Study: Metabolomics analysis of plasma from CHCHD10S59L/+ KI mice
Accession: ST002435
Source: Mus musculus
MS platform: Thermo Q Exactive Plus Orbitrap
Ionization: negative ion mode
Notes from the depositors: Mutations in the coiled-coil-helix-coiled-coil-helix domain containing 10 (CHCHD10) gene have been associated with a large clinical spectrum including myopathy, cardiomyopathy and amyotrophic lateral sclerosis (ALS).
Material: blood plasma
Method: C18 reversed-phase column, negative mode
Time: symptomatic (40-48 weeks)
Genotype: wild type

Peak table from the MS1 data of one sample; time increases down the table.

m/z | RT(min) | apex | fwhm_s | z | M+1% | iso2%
310.931 | 13.51 | 1.1e6 | 9 | 1 | 6 | -
198.931 | 13.51 | 3.2e5 | 7 | - | - | -
582.882 | 13.51 | 2.5e5 | 7 | - | - | -
398.328 | 13.51 | 2.3e5 | 3 | 1 | 23 | -
446.906 | 13.51 | 5.1e5 | 8 | - | - | -
441.253 | 13.51 | 1.2e6 | 23 | - | - | -
102.956 | 13.51 | 4.0e5 | 9 | - | - | -
514.894 | 13.51 | 3.8e5 | 5 | 1 | 13 | -
520.911 | 13.51 | 3.0e5 | 7 | - | - | -
362.941 | 13.51 | 2.1e5 | 8 | - | - | -
323.260 | 13.52 | 2.7e5 | 4 | - | - | -
452.924 | 13.52 | 5.1e5 | 6 | - | - | -
297.244 | 13.52 | 4.4e5 | 3 | 1 | 23 | -
299.259 | 13.52 | 2.4e5 | 3 | - | - | -
396.891 | 13.52 | 2.1e5 | 9 | - | - | -
328.904 | 13.52 | 2.0e5 | 10 | - | - | -
379.157 | 13.52 | 1.9e5 | 8 | - | - | -
530.285 | 13.53 | 6.4e5 | 3 | - | - | -
588.898 | 13.53 | 2.2e5 | 5 | - | - | -
118.926 | 13.53 | 3.7e5 | 11 | - | - | -
134.894 | 13.53 | 2.2e5 | 8 | - | - | -
488.324 | 13.54 | 4.4e5 | 4 | 1 | 32 | -
614.347 | 13.54 | 1.0e6 | 5 | - | - | -
656.379 | 13.55 | 7.4e5 | 4 | 1 | 34 | -
451.307 | 13.55 | 2.4e5 | 2 | - | - | -
608.355 | 13.55 | 1.3e6 | 10 | - | - | -
485.280 | 13.55 | 4.7e5 | 23 | - | - | -
615.350 | 13.55 | 3.3e5 | 4 | - | - | -
256.156 | 13.56 | 7.2e5 | 20 | 1 | 19 | -
283.228 | 13.56 | 2.6e5 | 2 | - | - | -
379.235 | 13.57 | 4.9e5 | 6 | - | - | -
609.359 | 13.58 | 3.7e5 | 9 | 1 | 30 | -
118.926 | 13.58 | 2.4e5 | 2 | - | - | -
531.306 | 13.59 | 4.9e5 | 11 | - | - | -
531.286 | 13.59 | 2.7e5 | 5 | - | - | -
613.265 | 13.60 | 4.1e5 | 12 | - | - | -
416.302 | 13.60 | 2.1e5 | 3 | - | - | -
255.233 | 13.60 | 8.4e5 | 6 | 1 | 17 | -
417.286 | 13.60 | 5.9e5 | 3 | 1 | 22 | -
627.280 | 13.60 | 5.3e5 | 10 | - | - | -
